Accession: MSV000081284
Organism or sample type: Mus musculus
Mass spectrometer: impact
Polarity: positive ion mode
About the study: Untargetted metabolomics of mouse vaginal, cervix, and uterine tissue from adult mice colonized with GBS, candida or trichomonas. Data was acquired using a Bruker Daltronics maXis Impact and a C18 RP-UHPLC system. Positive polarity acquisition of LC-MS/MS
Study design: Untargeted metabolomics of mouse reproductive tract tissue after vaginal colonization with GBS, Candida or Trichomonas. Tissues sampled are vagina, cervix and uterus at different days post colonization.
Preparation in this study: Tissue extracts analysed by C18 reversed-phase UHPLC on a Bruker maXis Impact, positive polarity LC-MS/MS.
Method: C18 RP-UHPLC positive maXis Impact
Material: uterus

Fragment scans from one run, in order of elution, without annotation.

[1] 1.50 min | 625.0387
(393.970,2)
(455.988,2)
(475.993,3)
(477.989,4)
(540.006,11)
(558.017,4)
(622.029,100)
(623.031,17)

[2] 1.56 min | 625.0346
(475.993,2)
(477.989,4)
(540.006,11)
(558.017,4)
(622.029,100)
(623.032,17)

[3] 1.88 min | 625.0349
(475.993,2)
(477.990,4)
(540.006,10)
(558.017,4)
(622.029,100)
(623.032,17)

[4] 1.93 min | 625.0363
(475.993,2)
(477.990,4)
(540.006,10)
(558.017,4)
(622.030,100)
(623.032,17)

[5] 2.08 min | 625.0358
(393.971,2)
(475.993,2)
(477.989,4)
(540.005,10)
(558.016,4)
(622.029,100)
(623.031,18)

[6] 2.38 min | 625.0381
(475.994,2)
(477.990,4)
(540.005,10)
(558.016,4)
(622.029,100)
(623.032,18)

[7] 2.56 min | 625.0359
(475.993,2)
(477.989,4)
(540.006,10)
(558.016,4)
(622.029,100)
(623.032,17)

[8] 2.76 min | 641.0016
(517.999,7)
(582.009,8)
(602.022,100)
(603.016,8)
(622.023,5)
(641.000,7)

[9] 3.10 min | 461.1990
(89.059,2)
(129.104,2)
(216.127,2)
(459.184,15)
(461.200,100)

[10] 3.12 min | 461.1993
(84.083,3)
(120.080,2)
(129.104,4)
(136.080,3)
(459.126,4)
(459.185,43)
(461.199,100)

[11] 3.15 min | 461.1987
(102.057,2)
(129.104,4)
(199.109,3)
(459.182,21)
(461.198,100)

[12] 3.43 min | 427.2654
(81.072,7)
(102.093,5)
(115.041,24)
(123.117,25)
(145.051,7)
(159.066,30)
(176.092,6)
(202.108,19)
(216.124,100)
(217.125,5)

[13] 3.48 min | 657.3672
(102.054,5)
(120.082,6)
(129.103,17)
(657.366,100)

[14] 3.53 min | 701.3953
(110.072,3)
(129.103,7)
(136.078,5)
(622.036,3)
(644.011,18)
(701.394,100)

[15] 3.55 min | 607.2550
(86.097,5)
(129.103,6)
(604.344,4)
(607.256,100)

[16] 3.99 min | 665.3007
(86.098,3)
(104.053,5)
(120.083,5)
(129.102,11)
(136.080,4)
(602.025,4)
(622.030,26)
(623.033,4)
(663.279,3)
(665.299,100)

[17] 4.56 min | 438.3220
(123.117,3)
(195.137,15)
(202.108,5)
(298.205,41)
(299.204,13)
(338.233,100)
(339.239,23)
(340.241,6)
(438.324,63)

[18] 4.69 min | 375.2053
(134.057,3)
(135.064,6)
(148.072,4)
(162.088,3)
(313.212,3)
(331.221,4)
(373.190,26)
(375.205,100)

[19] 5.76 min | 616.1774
(393.971,1)
(475.995,2)
(540.005,5)
(555.169,2)
(557.164,34)
(558.016,2)
(558.166,13)
(559.166,3)
(614.182,7)
(616.177,100)

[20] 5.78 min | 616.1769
(477.987,1)
(498.150,1)
(540.003,3)
(555.167,3)
(557.164,34)
(558.017,1)
(558.168,13)
(559.167,3)
(614.183,7)
(616.178,100)

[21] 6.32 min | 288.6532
(86.098,33)
(104.108,33)
(125.000,44)
(136.932,25)
(172.951,22)
(181.027,21)
(184.074,100)
(198.969,28)
(216.980,24)
(240.100,28)

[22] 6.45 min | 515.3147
(86.097,5)
(104.107,37)
(146.983,21)
(184.074,4)
(313.274,24)
(314.277,4)
(459.249,100)
(460.252,17)
(478.328,4)
(515.314,4)

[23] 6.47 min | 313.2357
(104.106,8)
(138.532,9)
(157.541,6)
(166.543,11)
(184.076,11)
(313.236,100)

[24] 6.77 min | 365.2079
(91.055,28)
(119.089,28)
(122.098,32)
(184.075,28)
(202.108,27)
(347.196,47)
(363.187,28)
(365.209,100)

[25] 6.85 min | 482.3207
(184.076,4)
(275.156,5)
(283.264,100)
(284.267,21)
(285.275,4)
(310.314,3)
(339.288,4)
(341.306,60)
(342.309,18)
(343.314,3)

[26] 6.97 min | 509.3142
(104.107,4)
(184.072,7)
(343.309,3)
(367.321,3)
(463.267,4)
(469.270,3)
(507.296,23)
(509.313,100)

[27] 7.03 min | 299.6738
(104.108,52)
(112.990,28)
(125.001,17)
(131.003,23)
(149.014,14)
(154.943,15)
(184.074,100)
(190.964,17)
(216.981,20)
(228.980,18)

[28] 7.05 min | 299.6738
(104.108,35)
(112.991,24)
(125.000,21)
(136.931,18)
(154.943,22)
(184.074,100)
(190.965,22)
(198.968,18)
(216.978,18)
(228.981,18)

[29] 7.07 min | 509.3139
(184.071,4)
(339.292,5)
(367.324,5)
(507.327,30)
(509.314,100)

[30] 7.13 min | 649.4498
(86.096,2)
(125.003,2)
(184.074,56)
(185.079,2)
(341.305,2)
(646.405,3)
(647.420,2)
(649.449,100)

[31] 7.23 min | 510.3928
(86.098,17)
(104.107,75)
(105.110,5)
(125.000,30)
(181.026,13)
(184.075,100)
(185.076,8)
(240.102,15)
(508.375,41)
(510.390,50)

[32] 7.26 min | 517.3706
(184.074,3)
(517.371,100)

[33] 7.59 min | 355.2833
(184.075,13)
(264.269,11)
(317.178,5)
(355.282,100)

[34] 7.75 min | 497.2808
(158.966,6)
(184.074,12)
(362.256,5)
(371.266,13)
(441.218,19)
(442.229,11)
(497.282,100)

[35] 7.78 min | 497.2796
(184.072,10)
(198.969,7)
(264.270,9)
(362.259,7)
(362.765,8)
(371.264,17)
(441.217,22)
(442.220,8)
(494.566,7)
(497.281,100)

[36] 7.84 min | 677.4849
(137.095,2)
(184.044,2)
(184.075,44)
(385.780,2)
(677.483,100)

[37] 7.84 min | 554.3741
(184.073,18)
(371.227,3)
(411.356,6)
(426.317,5)
(552.403,7)
(554.373,100)

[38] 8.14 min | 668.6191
(184.073,2)
(283.263,100)
(284.268,15)
(285.268,3)
(311.295,98)
(312.298,24)
(668.616,48)

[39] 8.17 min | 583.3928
(397.375,6)
(519.265,9)
(558.019,4)
(583.394,100)

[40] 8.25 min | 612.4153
(255.232,16)
(256.237,8)
(283.262,25)
(284.266,5)
(612.414,100)

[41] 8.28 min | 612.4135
(255.232,14)
(283.264,17)
(284.263,3)
(612.414,100)

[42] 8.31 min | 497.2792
(184.074,11)
(441.221,18)
(442.217,11)
(494.564,11)
(495.573,9)
(497.280,100)

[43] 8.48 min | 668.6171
(283.263,89)
(284.266,17)
(311.295,100)
(312.299,20)
(313.300,2)
(665.405,2)
(668.617,39)

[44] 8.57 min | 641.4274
(184.074,2)
(283.261,8)
(311.298,4)
(638.608,2)
(639.389,11)
(641.428,100)

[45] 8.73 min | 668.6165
(283.262,100)
(284.267,23)
(311.294,97)
(312.297,21)
(313.299,3)
(668.616,48)

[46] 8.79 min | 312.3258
(85.103,4)
(88.076,10)
(312.325,100)

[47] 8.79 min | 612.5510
(227.202,5)
(255.231,79)
(256.236,18)
(283.263,100)
(284.266,24)
(311.291,5)
(610.377,2)
(610.731,27)
(612.551,38)

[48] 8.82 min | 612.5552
(227.199,4)
(255.231,76)
(256.236,14)
(283.263,100)
(284.265,25)
(285.272,3)
(311.295,6)
(557.356,3)
(610.730,19)
(612.557,32)

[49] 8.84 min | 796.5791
(86.096,4)
(146.981,16)
(184.073,100)
(185.077,6)
(652.537,11)
(655.564,17)
(656.570,7)
(756.547,6)
(794.573,4)
(794.603,4)

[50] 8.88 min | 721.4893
(184.073,100)
(185.076,10)
(203.179,8)
(266.281,7)
(279.269,10)
(361.270,49)
(364.261,15)
(585.518,6)
(666.469,9)
(721.487,65)

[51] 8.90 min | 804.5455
(146.981,36)
(184.073,100)
(599.499,8)
(621.482,36)
(622.485,17)
(745.473,31)
(746.477,14)
(747.484,5)
(749.505,5)
(804.548,43)

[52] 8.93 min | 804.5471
(86.097,13)
(146.981,74)
(184.073,100)
(599.500,20)
(621.481,92)
(622.487,41)
(623.490,9)
(745.473,71)
(746.477,32)
(804.547,99)

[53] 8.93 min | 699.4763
(184.072,17)
(311.292,42)
(312.296,10)
(313.269,3)
(337.270,5)
(364.259,2)
(447.290,2)
(696.642,8)
(697.649,9)
(699.472,100)

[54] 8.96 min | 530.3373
(527.387,100)
(528.324,8)
(528.393,40)
(530.335,40)

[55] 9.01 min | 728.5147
(86.096,16)
(146.981,100)
(184.073,94)
(523.468,43)
(545.450,39)
(546.453,16)
(668.494,18)
(669.440,51)
(670.451,17)
(728.513,67)

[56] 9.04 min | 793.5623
(146.981,26)
(184.072,100)
(185.075,9)
(605.544,8)
(613.478,9)
(651.530,25)
(652.531,9)
(655.563,9)
(782.557,8)
(790.569,7)

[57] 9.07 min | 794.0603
(146.981,24)
(184.073,100)
(185.075,8)
(605.544,7)
(606.548,5)
(651.532,33)
(652.532,12)
(655.560,10)
(745.470,5)
(782.559,8)

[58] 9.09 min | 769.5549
(86.096,6)
(146.982,18)
(184.073,100)
(627.527,14)
(628.535,6)
(707.491,9)
(709.501,6)
(756.543,6)
(766.563,7)
(767.570,5)

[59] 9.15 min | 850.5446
(146.981,66)
(184.072,53)
(599.499,16)
(723.485,40)
(724.492,18)
(782.561,100)
(783.561,59)
(789.492,12)
(846.570,23)
(848.582,12)

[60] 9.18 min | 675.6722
(124.998,8)
(135.115,6)
(184.073,100)
(185.075,14)
(321.312,13)
(338.339,28)
(339.337,6)
(673.427,8)
(673.764,15)
(674.110,8)
